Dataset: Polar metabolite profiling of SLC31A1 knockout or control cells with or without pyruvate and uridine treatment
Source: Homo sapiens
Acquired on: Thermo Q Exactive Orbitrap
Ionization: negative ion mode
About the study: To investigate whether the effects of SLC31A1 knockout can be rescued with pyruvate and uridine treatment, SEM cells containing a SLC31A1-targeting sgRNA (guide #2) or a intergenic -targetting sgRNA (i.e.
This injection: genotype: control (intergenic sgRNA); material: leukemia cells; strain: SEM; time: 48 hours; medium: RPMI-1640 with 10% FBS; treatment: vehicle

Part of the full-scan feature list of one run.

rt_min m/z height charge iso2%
2.29 661.058 1.1e6 1 15
2.29 385.035 1.1e5 - -
2.29 229.023 1.0e5 - -
2.29 151.051 1.4e6 1 -
2.29 475.111 7.8e5 1 6
2.29 136.054 6.7e5 - -
2.29 107.061 5.2e5 - -
2.29 133.041 4.7e5 - -
2.29 137.024 2.3e5 - -
2.29 167.046 2.1e5 - -
2.29 253.047 2.0e5 - -
2.29 259.034 1.8e5 - -
2.29 117.046 1.4e5 - -
2.29 134.048 1.4e5 - -
2.29 150.043 1.4e5 - -
2.29 497.093 1.2e5 - -
2.29 112.040 1.1e5 - -
2.29 116.035 9.3e4 - -
2.29 396.034 8.8e4 - -
2.29 105.046 8.6e4 - -
2.29 518.052 8.5e4 - -
2.32 148.988 2.8e5 - -
2.32 129.031 1.4e5 - -
2.32 173.118 9.5e4 - -
2.32 95.025 8.1e4 - -
2.32 144.111 7.8e4 - -
2.32 232.044 7.4e4 - -
2.34 122.003 7.6e5 - -
2.34 381.981 6.7e5 1 9
2.34 182.987 2.8e5 - -
2.34 179.056 2.2e5 - -
2.34 123.010 1.5e5 - -
2.34 177.092 7.7e4 - -
2.34 251.483 7.7e4 - -
2.37 570.041 2.1e5 1 13
2.37 135.014 1.5e5 - -
2.37 174.997 1.4e5 - -
2.37 151.001 1.3e5 - -
2.37 148.945 1.2e5 - -
2.37 794.558 1.1e5 - -
2.37 87.045 9.5e4 - -
2.37 71.890 8.7e4 - -
2.37 194.007 7.7e4 - -
2.37 154.087 7.6e4 - -
2.37 584.111 7.4e4 - -
2.37 163.077 7.2e4 - -
2.39 380.056 1.3e5 - -
2.39 197.996 1.2e5 - -
2.39 210.023 9.9e4 - -
2.39 123.015 8.3e4 - -
2.39 716.527 8.2e4 - -
2.39 137.998 7.9e4 - -
2.42 148.988 3.7e5 - -
2.42 257.981 1.2e5 - -
2.42 201.982 1.0e5 - -
2.44 178.999 4.0e5 - -
2.44 148.024 2.7e5 - -
2.44 162.993 1.9e5 - -
2.44 413.942 1.8e5 - -
2.44 348.046 1.1e5 - -
2.44 222.015 1.1e5 - -
2.44 806.596 9.6e4 - -
2.44 182.038 9.1e4 - -
2.44 185.082 8.8e4 - -
2.44 121.998 8.2e4 - -
2.46 448.967 9.9e5 - -
2.47 149.994 3.9e5 - -
2.47 121.983 2.6e5 - -
2.47 123.010 2.4e5 - -
2.47 149.041 1.7e5 - -
2.47 149.002 1.6e5 - -
2.47 192.067 1.4e5 - -
2.47 272.050 7.9e4 - -
2.49 261.937 5.7e5 1 -
2.49 148.988 4.7e5 - -
2.49 179.992 3.7e5 - -
2.49 171.005 3.4e5 - -
2.49 128.009 1.8e5 - -
2.49 130.017 1.4e5 - -
2.49 196.007 1.0e5 - -
2.49 295.898 8.9e4 - -
2.49 871.596 8.7e4 - -
2.49 290.061 7.7e4 - -
2.49 370.973 7.1e4 - -
2.52 122.995 6.8e5 - -
2.52 126.012 5.6e5 - -
2.52 178.929 2.1e5 - -
2.52 148.946 1.9e5 - -
2.52 151.001 1.7e5 - -
2.52 228.161 1.6e5 - -
2.52 163.985 1.2e5 - -
2.52 96.009 8.2e4 - -
2.52 200.003 7.4e4 - -
2.54 178.986 4.4e5 - -
2.54 468.953 2.5e5 - -
2.54 310.003 2.2e5 1 -
2.54 449.970 2.0e5 - -
2.54 128.993 1.7e5 - -
2.57 83.014 7.2e5 - -
2.57 163.052 2.8e5 - -
2.57 192.013 2.4e5 - -
2.57 260.050 1.1e5 - -
2.57 112.988 1.0e5 - -
2.57 158.986 1.0e5 - -
2.57 131.035 9.1e4 - -
2.59 364.061 1.3e6 1 6
2.62 122.003 8.4e5 - -
2.62 475.111 2.5e5 1 -
2.62 115.040 1.4e5 - -
2.62 135.063 1.2e5 - -
2.62 146.025 1.1e5 - -
2.62 209.003 8.9e4 - -
2.62 139.051 8.7e4 - -
2.62 168.013 8.7e4 - -
2.62 185.155 8.6e4 - -
2.62 194.005 8.2e4 - -
2.64 177.031 5.6e5 - -
2.64 179.000 4.9e5 - -
2.64 135.062 3.5e5 - -
2.64 135.051 3.0e5 - -
2.64 483.023 2.2e5 - -
2.64 247.073 1.9e5 - -
2.64 135.015 1.5e5 - -
2.64 119.025 8.6e4 - -
2.64 140.035 8.4e4 - -
2.67 397.947 5.4e5 - -
2.67 148.999 3.6e5 - -
2.67 93.035 2.1e5 - -
2.67 130.931 2.1e5 - -
2.67 224.987 1.3e5 - -
2.67 219.078 1.2e5 - -
2.67 442.933 1.1e5 - -
2.67 162.039 9.9e4 - -
2.67 112.040 9.0e4 - -
2.67 279.992 8.9e4 - -
2.67 411.038 7.8e4 - -
2.67 183.103 7.3e4 - -
2.69 190.054 3.4e5 - -
2.69 137.036 2.9e5 - -
2.69 144.030 2.6e5 - -
2.69 179.056 2.5e5 - -
2.69 102.002 1.6e5 - -
2.69 157.087 1.4e5 - -
2.69 870.593 1.3e5 - -
2.69 132.013 9.5e4 - -
2.69 145.051 8.2e4 - -
2.69 194.007 7.9e4 - -
2.72 136.994 1.4e6 - -
2.72 223.985 1.2e6 - -
2.72 147.057 6.5e5 - -
2.72 224.978 6.4e5 - -
2.72 533.992 3.4e5 1 10
2.72 407.002 2.6e5 1 -
2.72 179.046 2.0e5 - -
2.72 84.009 1.8e5 - -
2.72 135.098 1.5e5 - -
2.72 563.020 1.5e5 - -
2.72 522.082 1.1e5 - -
2.72 477.037 9.3e4 - -
2.72 108.004 8.9e4 - -
2.72 341.100 8.9e4 - -
2.72 123.007 7.7e4 - -
2.74 548.061 1.2e5 1 -
2.74 100.040 1.2e6 - -
2.74 121.030 9.9e5 - -
2.74 87.009 5.5e5 - -
2.74 101.061 4.7e5 - -
2.74 353.050 3.9e5 1 -
2.74 339.030 3.1e5 - -
2.74 98.025 2.2e5 - -
2.74 497.093 1.2e5 - -
2.74 172.958 1.2e5 - -
2.74 151.040 1.1e5 - -
2.74 150.044 1.1e5 - -
2.74 415.008 1.1e5 1 -
2.74 123.902 1.1e5 - -
2.74 143.071 9.8e4 - -
2.74 241.145 7.3e4 - -
2.74 106.996 7.2e4 - -
2.77 122.003 7.5e5 - -
2.77 148.988 3.8e5 - -
2.77 116.035 3.2e5 - -
2.77 211.073 1.6e5 - -
2.77 137.997 9.2e4 - -
2.77 818.560 8.4e4 - -
2.77 185.082 8.4e4 - -
2.77 116.014 8.1e4 - -
2.79 378.989 4.1e5 - -
2.79 209.057 3.7e5 - -
2.79 124.003 2.1e5 - -
2.79 253.047 1.8e5 - -
2.79 132.929 1.2e5 - -
2.79 122.044 1.0e5 - -
2.79 125.024 9.1e4 - -
2.79 222.972 9.1e4 - -
2.79 243.161 7.3e4 - -
2.79 354.030 7.3e4 - -
2.82 113.024 5.2e5 - -
2.82 112.988 1.3e5 - -
2.82 167.046 1.1e5 - -
2.82 88.988 1.1e5 - -
2.82 198.041 9.8e4 - -
2.82 480.892 9.4e4 - -
2.82 121.998 9.4e4 - -
2.84 366.971 5.4e5 - -
2.84 135.051 2.0e5 - -
2.84 181.062 1.9e5 - -
2.84 153.991 1.1e5 - -
2.84 126.020 1.0e5 - -
2.84 492.877 9.5e4 - -
2.84 521.992 8.8e4 - -
2.87 411.964 8.6e5 - -
2.87 287.997 1.1e5 - -
2.87 491.884 8.7e4 - -
2.87 87.045 7.5e4 - -
2.89 412.956 4.9e5 1 -
2.89 290.979 4.9e5 - -
2.89 178.985 4.7e5 - -
2.89 150.998 1.3e5 - -
2.89 287.041 9.7e4 - -
2.89 436.046 8.6e4 - -
2.89 201.982 8.6e4 - -
2.89 274.057 7.2e4 - -
2.92 179.003 1.8e5 - -
2.92 185.112 9.4e4 - -
2.92 204.051 9.0e4 - -
2.94 490.881 4.5e5 - -
2.94 92.014 8.4e4 - -
2.94 223.025 7.6e4 - -
2.94 423.012 7.4e4 - -
2.94 337.980 7.3e4 - -
2.97 178.985 4.4e5 - -
2.97 257.030 4.2e5 - -
2.97 216.933 2.5e5 - -
2.97 193.062 2.3e5 - -
2.97 204.981 1.7e5 - -
2.97 106.996 1.5e5 - -
2.97 177.997 1.4e5 - -
2.97 368.975 1.3e5 - -
2.97 130.017 1.1e5 - -
2.97 248.080 1.0e5 - -
2.97 141.019 1.0e5 - -
2.97 213.041 9.2e4 - -
2.97 117.056 9.0e4 - -
2.97 130.023 7.9e4 - -
2.98 672.911 1.0e5 - -
2.99 167.994 1.2e6 - -
2.99 256.046 8.3e5 1 -
2.99 166.999 4.4e5 - -
2.99 151.998 3.1e5 - -
2.99 179.056 2.7e5 - -
2.99 135.002 2.2e5 - -
2.99 186.004 2.0e5 - -
2.99 414.919 1.8e5 - -
2.99 142.051 1.0e5 - -
2.99 139.004 9.5e4 - -
3.01 150.986 6.1e5 - -
3.01 462.901 1.9e5 - -
3.01 94.996 1.7e5 - -
3.01 144.959 1.5e5 - -
3.01 213.964 1.2e5 - -
3.01 154.996 1.1e5 - -
3.04 107.991 1.5e6 - -
3.04 151.964 7.8e5 - -
3.04 148.988 4.2e5 - -
3.04 178.984 4.0e5 - -
3.04 74.025 2.3e5 - -
3.04 171.030 2.2e5 - -
3.04 400.949 7.5e4 - -
3.04 413.030 7.3e4 - -
3.06 152.971 1.0e6 - -
3.06 161.009 6.1e5 - -
3.06 260.923 4.1e5 - -
3.06 184.952 3.4e5 - -
3.06 71.014 3.1e5 - -
3.06 153.989 2.8e5 - -
3.06 180.996 2.7e5 - -
3.06 151.001 2.5e5 - -
3.06 191.020 1.7e5 - -
3.06 885.555 1.3e5 - -
3.06 119.035 1.0e5 - -
3.06 348.979 8.3e4 - -
3.08 552.935 1.5e5 - -
3.09 135.030 1.2e6 - -
3.09 89.024 1.0e6 - -
3.09 117.019 1.0e6 - -
3.09 169.014 5.1e5 - -
3.09 147.030 4.3e5 - -
3.09 200.956 3.7e5 - -
3.09 876.869 3.1e5 - -
3.09 106.996 2.6e5 - -
3.09 448.920 2.2e5 - -
3.09 96.999 1.7e5 - -
3.09 788.550 1.2e5 - -
3.09 370.035 1.2e5 - -
3.09 215.056 9.4e4 - -
3.09 408.981 7.6e4 - -
3.11 396.999 7.1e5 - -
3.11 151.005 4.5e5 - -
3.11 178.984 4.0e5 - -
3.11 87.045 2.0e5 - -
3.11 186.965 1.8e5 - -
3.11 219.176 1.6e5 - -
3.11 301.996 1.1e5 - -
3.11 297.154 7.6e4 - -
3.13 426.891 5.7e5 - -
3.14 340.954 1.1e6 1 -
3.14 367.971 9.8e5 - -
3.14 168.966 3.5e5 - -
3.14 392.987 3.2e5 - -
3.14 148.988 3.1e5 - -
3.14 165.997 3.1e5 - -
3.14 152.984 2.9e5 - -
3.14 145.051 1.8e5 - -
3.14 263.955 1.6e5 - -
3.14 148.946 1.5e5 - -
3.14 184.895 1.4e5 - -
3.14 325.020 1.4e5 - -
3.14 293.078 1.2e5 - -
3.14 262.962 8.4e4 - -
3.16 154.015 5.0e5 - -
3.16 461.908 4.9e5 - -
3.16 212.965 4.3e5 - -
3.16 94.996 4.2e5 - -
3.16 106.736 2.9e5 - -
3.16 231.955 2.4e5 - -
3.16 133.041 2.3e5 - -
3.16 80.980 1.8e5 - -
3.16 126.020 1.5e5 - -
3.16 155.989 1.4e5 - -
3.16 135.945 1.2e5 - -
3.16 404.931 1.1e5 - -
3.18 294.960 1.3e6 - -
3.18 430.930 9.8e5 1 -
3.18 322.981 3.2e5 - -
3.18 426.692 1.8e5 - -
3.19 165.992 3.7e5 - -
3.19 427.175 2.8e5 - -
3.19 398.003 1.9e5 - -
3.21 262.985 1.4e5 - -
3.21 123.999 7.8e5 - -
3.21 133.051 3.4e5 - -
3.21 275.987 3.4e5 - -
3.24 220.019 1.3e6 - -
3.24 291.957 1.3e6 - -
3.24 114.968 7.4e5 - -
3.24 133.994 5.1e5 - -
3.24 140.971 2.0e5 - -
3.24 521.967 1.4e5 - -
3.26 170.958 1.2e6 - -
3.26 195.004 7.5e5 - -
3.26 155.976 4.5e5 - -
3.26 127.976 4.3e5 - -
3.26 167.958 4.0e5 - -
3.26 141.955 3.6e5 - -
3.26 152.996 3.5e5 - -
3.26 275.013 1.7e5 - -
3.28 258.010 1.1e6 - -
3.29 128.964 1.1e6 - -
3.29 261.958 9.5e5 - -
3.29 136.004 6.6e5 - -
3.29 302.967 4.4e5 - -
3.29 268.046 3.9e5 - -
3.29 108.995 2.7e5 - -
3.29 293.953 2.4e5 - -
3.30 520.963 8.3e5 - -
3.30 384.944 3.6e5 - -
3.31 293.968 1.5e6 - -
3.31 139.023 5.1e5 - -
3.31 619.961 3.8e5 - -
3.33 123.009 1.5e6 - -
3.33 153.007 6.9e5 - -
3.33 155.963 6.4e5 - -
3.33 258.026 5.2e5 - -
3.33 139.963 4.8e5 - -
3.36 201.002 6.6e5 - -
3.38 230.947 1.0e6 - -
3.38 80.965 5.3e5 - -
3.41 185.961 1.1e6 - -
3.41 197.481 9.8e5 - -
3.41 120.009 6.0e5 - -
3.41 92.014 4.7e5 - -
3.41 243.989 4.1e5 - -
3.43 395.186 9.5e5 - -
3.43 302.015 4.2e5 - -
3.43 261.990 8.7e5 - -
3.43 619.961 4.6e5 - -
3.45 273.961 4.7e5 - -
3.46 229.016 7.6e5 - -
3.46 307.125 7.2e5 - -
3.48 198.014 1.2e6 - -
3.48 416.947 6.4e5 - -
3.50 395.051 1.1e6 - -
3.51 286.971 6.2e5 - -
3.53 230.995 1.1e6 - -
3.53 87.996 1.1e6 - -
3.53 136.994 9.6e5 - -
3.53 520.963 6.0e5 - -
3.55 139.023 1.1e6 - -
3.55 380.010 5.3e5 - -
